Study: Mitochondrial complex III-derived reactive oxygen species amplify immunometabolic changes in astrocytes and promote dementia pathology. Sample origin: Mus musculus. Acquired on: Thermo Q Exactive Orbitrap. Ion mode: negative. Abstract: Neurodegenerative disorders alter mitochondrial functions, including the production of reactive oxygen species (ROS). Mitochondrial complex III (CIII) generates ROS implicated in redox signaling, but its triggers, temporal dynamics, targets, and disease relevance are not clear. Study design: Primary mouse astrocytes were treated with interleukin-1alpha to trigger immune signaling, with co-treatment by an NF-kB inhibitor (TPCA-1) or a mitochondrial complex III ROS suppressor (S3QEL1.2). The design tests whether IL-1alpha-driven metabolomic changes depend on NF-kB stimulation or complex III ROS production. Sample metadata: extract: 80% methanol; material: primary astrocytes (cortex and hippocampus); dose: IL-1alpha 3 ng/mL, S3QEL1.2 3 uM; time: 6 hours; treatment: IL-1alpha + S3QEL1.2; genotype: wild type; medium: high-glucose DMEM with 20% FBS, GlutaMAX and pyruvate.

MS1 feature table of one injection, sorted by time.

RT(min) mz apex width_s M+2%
15.22 353.004 3.0e4 16 -
15.24 334.880 1.7e5 40 -
15.24 238.910 5.0e4 43 -
15.24 404.054 3.7e4 69 -
15.26 370.020 4.7e4 16 -
15.28 352.890 3.1e4 34 -
15.28 132.868 3.0e4 26 -
15.28 262.963 3.0e4 38 -
15.30 236.903 1.6e5 35 -
15.30 175.946 6.7e4 44 -
15.30 255.913 4.6e4 36 -
15.30 193.953 4.1e4 47 -
15.30 256.910 3.8e4 39 -
15.30 485.199 3.6e4 18 -
15.33 464.098 5.1e4 13 -
15.33 394.846 4.8e4 25 -
15.35 264.952 2.7e5 54 -
15.35 271.974 1.3e5 19 -
15.35 432.862 4.5e4 85 -
15.35 190.018 3.9e4 87 -
15.37 272.471 7.4e4 18 -
15.37 324.919 5.1e4 24 -
15.37 348.912 3.7e4 36 -
15.39 314.880 2.5e5 26 -
15.39 274.872 1.4e5 27 -
15.39 120.038 1.4e5 298 -
15.39 312.891 1.0e5 32 -
15.39 154.966 8.1e4 18 -
15.39 320.461 6.0e4 13 -
15.39 272.924 4.4e4 31 -
15.39 226.942 3.7e4 38 -
15.39 374.846 3.2e4 26 -
15.41 301.483 2.9e5 19 -
15.41 442.017 2.1e5 21 -
15.41 603.974 1.8e5 18 19
15.41 543.966 1.4e5 19 -
15.41 641.940 8.9e4 22 -
15.41 176.944 5.1e4 40 -
15.41 302.482 5.0e4 19 -
15.41 663.912 4.8e4 19 -
15.41 761.892 3.2e4 23 -
15.41 116.983 3.1e4 33 -
15.41 315.879 3.0e4 25 -
15.44 386.033 7.7e4 16 -
15.44 421.123 4.9e4 24 -
15.44 296.869 3.0e4 33 -
15.44 625.956 2.9e4 14 -
15.46 619.960 5.4e4 20 -
15.46 739.909 3.9e4 20 -
15.48 323.146 1.5e5 24 -
15.50 191.016 1.9e5 16 -
15.50 168.991 3.0e4 22 -
15.52 338.989 3.1e5 24 -
15.52 262.039 1.2e5 13 -
15.52 330.902 9.4e4 34 -
15.56 191.013 1.3e5 18 -
15.56 376.100 3.0e4 14 -
15.59 114.936 3.6e4 173 -
15.59 352.861 3.0e4 80 -
15.59 218.049 2.9e4 13 -
15.61 146.046 1.0e5 153 -
15.61 145.091 6.4e4 16 -
15.61 436.965 2.9e4 15 -
15.63 147.030 3.9e5 19 -
15.63 237.871 5.9e4 19 -
15.63 162.893 4.6e4 18 -
15.63 160.893 3.1e4 18 -
15.65 236.870 4.3e4 14 -
15.65 363.021 4.2e4 24 -
15.65 242.873 3.7e4 16 -
15.67 185.090 7.5e4 24 -
15.67 234.872 6.7e4 15 -
15.67 238.870 6.1e4 19 -
15.67 159.965 3.8e4 59 -
15.67 239.871 3.4e4 23 -
15.69 243.075 2.3e5 26 -
15.69 307.080 8.2e4 81 -
15.69 240.871 7.7e4 20 -
15.69 241.086 7.2e4 32 -
15.69 436.841 5.7e4 28 -
15.69 232.902 5.3e4 80 -
15.69 554.824 3.7e4 21 -
15.69 159.894 3.4e4 18 -
15.69 274.887 3.2e4 28 -
15.69 156.925 3.2e4 33 -
15.71 319.063 2.4e5 26 -
15.71 385.016 1.6e5 25 -
15.71 145.093 1.0e5 13 -
15.71 145.092 1.0e5 19 -
15.71 237.124 1.0e5 159 -
15.71 313.186 8.7e4 24 -
15.71 123.056 7.6e4 306 -
15.71 281.031 4.3e4 23 -
15.71 266.060 3.9e4 23 -
15.71 215.033 3.2e4 56 -
15.71 156.895 3.0e4 15 -
15.73 227.101 2.0e5 25 -
15.73 175.025 1.0e5 14 -
15.73 145.062 7.4e4 78 -
15.73 720.968 5.1e4 14 -
15.73 325.066 4.2e4 26 -
15.73 433.144 4.0e4 19 -
15.73 504.976 3.7e4 25 -
15.73 137.987 3.6e4 102 -
15.73 115.921 3.3e4 23 -
15.73 96.966 3.1e4 21 -
15.75 601.009 1.8e5 15 -
15.75 402.995 1.5e5 15 -
15.75 622.991 4.6e4 18 -
15.75 458.947 4.0e4 24 -
15.75 438.082 3.6e4 16 -
15.75 409.957 3.6e4 11 -
15.75 308.072 3.2e4 87 -
15.77 289.010 2.5e5 16 -
15.77 698.986 9.7e4 15 -
15.77 145.104 9.2e4 16 -
15.77 154.928 9.0e4 94 -
15.77 287.110 5.9e4 28 -
15.77 170.997 3.2e4 91 -
15.77 457.020 3.2e4 23 -
15.77 363.034 3.1e4 24 -
15.79 154.062 9.1e4 67 -
15.79 203.057 9.1e4 35 -
15.79 126.056 6.1e4 52 -
15.79 309.104 3.7e4 25 -
15.79 162.041 3.0e4 99 -
15.81 347.060 1.1e5 28 -
15.88 204.033 2.3e5 21 -
15.88 294.029 2.9e4 15 -
15.90 248.023 4.1e5 21 5
15.90 308.057 3.4e4 100 -
15.92 170.046 5.7e4 193 -
15.92 158.910 3.3e4 48 -
15.96 135.031 4.6e4 33 -
15.96 96.966 3.0e4 20 -
15.98 233.030 6.6e4 15 -
16.01 121.040 3.1e4 84 -
16.09 586.995 3.2e4 38 -
16.11 467.035 7.8e4 34 -
16.11 173.095 7.1e4 19 -
16.11 341.192 3.6e4 22 -
16.13 489.019 7.3e4 38 -
16.13 239.140 4.2e4 163 -
16.15 391.040 2.1e5 36 -
16.15 413.022 9.7e4 37 -
16.15 154.947 3.6e4 123 -
16.15 173.045 2.9e4 56 -
16.17 232.979 7.1e4 104 -
16.17 135.031 4.8e4 10 -
16.17 294.067 3.8e4 30 -
16.19 369.058 1.3e5 32 -
16.19 489.157 7.1e4 20 -
16.19 511.000 5.4e4 38 -
16.19 451.201 4.9e4 20 -
16.19 173.957 4.5e4 52 -
16.19 309.037 4.2e4 27 -
16.22 543.170 1.3e5 20 -
16.22 565.152 9.2e4 23 -
16.22 132.030 9.0e4 130 -
16.22 487.015 4.3e4 34 -
16.22 211.078 4.0e4 25 -
16.22 641.287 3.1e4 14 -
16.24 369.198 2.4e5 20 -
16.24 445.193 2.3e5 19 -
16.24 235.953 1.5e5 62 -
16.24 209.081 1.2e5 28 -
16.24 521.327 8.3e4 15 -
16.24 485.026 4.8e4 27 -
16.24 286.912 4.6e4 59 -
16.24 209.934 4.4e4 66 -
16.24 557.304 3.1e4 16 -
16.26 347.216 2.6e5 19 -
16.26 467.175 1.3e5 20 -
16.26 619.304 1.1e5 16 -
16.26 231.063 7.2e4 30 -
16.26 641.147 3.8e4 24 -
16.26 587.135 3.8e4 23 -
16.26 195.086 3.5e4 28 -
16.28 174.102 1.6e5 25 -
16.28 173.098 7.0e4 15 -
16.28 383.193 5.1e4 18 -
16.28 315.116 4.0e4 29 -
16.28 236.100 3.3e4 20 -
16.30 173.097 7.4e4 21 -
16.30 489.002 4.6e4 36 -
16.30 258.082 4.1e4 25 -
16.30 663.128 3.7e4 23 -
16.32 156.078 1.1e5 24 -
16.32 337.111 9.1e4 34 -
16.32 272.085 5.1e4 30 -
16.34 375.066 1.3e5 34 -
16.34 174.988 4.0e4 13 -
16.34 135.031 3.2e4 8 -
16.34 353.072 3.1e4 33 -
16.38 210.932 1.5e5 70 -
16.38 191.027 3.7e4 24 -
16.38 277.089 3.5e4 30 -
16.40 208.934 3.9e5 69 -
16.43 191.011 4.6e4 90 -
16.47 191.029 4.0e4 32 -
16.51 191.013 4.1e4 15 -
16.53 234.914 1.9e5 24 -
16.55 252.924 3.7e5 23 -
16.55 330.901 1.0e5 18 -
16.55 312.891 9.4e4 18 -
16.55 348.912 4.4e4 16 -
16.55 314.880 4.2e4 30 -
16.55 253.924 4.1e4 19 -
16.62 187.120 1.2e5 27 -
16.64 286.057 3.6e4 10 -
16.64 254.921 3.2e4 21 -
16.66 87.020 1.2e5 296 -
16.66 304.067 4.8e4 14 -
16.73 412.869 5.1e4 66 -
16.75 200.943 4.5e4 75 -
16.79 320.046 4.2e4 14 -
16.81 424.036 5.6e4 18 -
16.81 538.000 3.5e4 14 -
16.84 118.927 7.2e4 57 -
16.84 559.981 4.7e4 14 -
16.84 483.986 3.7e4 14 -
16.84 440.008 3.6e4 13 -
16.86 342.044 3.7e5 16 -
16.86 419.988 2.8e5 13 -
16.86 240.051 2.4e5 17 -
16.86 117.929 2.2e5 94 -
16.86 440.021 1.8e5 16 -
16.86 418.039 1.7e5 16 -
16.86 462.004 8.6e4 16 -
16.86 180.017 4.7e4 123 -
16.86 441.984 4.4e4 14 -
16.86 364.026 3.9e4 14 -
16.86 231.949 3.7e4 27 -
16.86 80.018 3.4e4 14 -
16.86 358.018 3.3e4 17 -
16.88 87.045 3.2e4 181 -
16.92 135.895 5.0e4 57 -
16.94 202.943 1.3e5 31 -
16.94 410.880 1.1e5 67 -
16.94 316.889 5.6e4 57 -
16.97 114.934 1.0e5 92 -
16.97 229.954 8.4e4 30 -
16.97 435.045 4.8e4 16 -
16.97 135.031 4.5e4 68 -
16.97 356.862 4.1e4 72 -
16.99 204.938 5.9e4 29 -
16.99 272.992 3.3e4 21 -
17.01 134.895 4.2e5 67 -
17.01 121.031 7.1e4 243 -
17.01 276.937 4.7e4 68 -
17.01 178.884 4.5e4 58 -
17.03 414.851 5.1e4 63 -
17.03 216.854 4.0e4 46 -
17.03 178.960 3.2e4 68 -
17.05 456.847 3.3e4 66 -
17.08 192.911 1.6e5 59 -
17.08 238.910 5.0e4 63 -
17.12 136.892 1.2e5 61 -
17.12 196.903 1.2e5 57 -
17.12 276.895 6.2e4 70 -
17.12 275.872 4.0e4 55 -
17.14 434.851 7.4e4 65 -
17.14 194.902 6.7e4 33 -
17.16 408.891 1.4e5 67 -
17.16 175.946 6.2e4 72 -
17.16 358.869 4.2e4 62 -
17.19 273.883 8.0e4 57 -
17.19 197.895 7.8e4 62 -
17.19 274.881 3.6e4 52 -
17.21 272.883 4.2e5 55 -
17.21 252.924 3.6e5 36 -
17.21 274.872 2.2e5 59 -
17.21 330.902 9.1e4 35 -
17.21 312.891 8.7e4 35 -
17.21 350.861 5.0e4 49 -
17.21 320.913 4.6e4 65 -
17.21 352.849 4.3e4 45 -
17.21 253.924 4.2e4 33 -
17.21 294.906 3.1e4 63 -
17.23 396.854 3.6e4 66 -
17.23 278.932 3.0e4 58 -
17.23 693.724 2.9e4 19 -
17.25 250.948 1.0e5 76 -
17.25 432.862 6.6e4 62 -
17.25 394.906 6.1e4 68 -
17.25 456.832 3.2e4 55 -
17.28 156.912 6.1e4 24 -
17.32 181.009 8.7e4 70 -
17.32 454.844 4.2e4 52 -
17.32 330.914 4.1e4 68 -
17.34 336.887 1.3e5 68 -
17.34 95.976 1.1e5 41 -
17.34 238.981 8.1e4 70 -
17.34 348.912 3.9e4 35 -
17.34 299.002 3.7e4 91 -
17.36 174.954 3.5e4 124 -
17.36 100.986 3.4e4 164 -
17.39 263.035 9.9e4 142 -
17.39 380.934 4.3e4 44 -
17.39 407.902 4.1e4 59 -
17.41 116.972 5.6e4 72 -
17.43 430.873 8.6e4 59 -
17.43 272.894 4.4e4 37 -
17.43 298.919 3.2e4 66 -
17.45 305.023 4.6e4 46 -
17.45 137.941 3.4e4 50 -
17.48 270.102 9.4e4 283 -
17.50 112.937 2.0e5 16 -
17.50 135.945 8.6e4 44 -
17.50 283.029 7.3e4 68 -
17.50 312.903 6.6e4 73 -
17.50 256.950 4.4e4 67 -
17.50 172.970 3.3e4 75 -
17.52 222.028 7.8e4 150 -
17.52 269.941 5.8e4 36 -
17.52 260.964 5.6e4 70 -
17.52 196.976 5.5e4 12 -
17.54 99.006 2.7e5 182 -
17.54 260.976 2.3e5 67 -
17.54 200.955 3.2e4 67 -
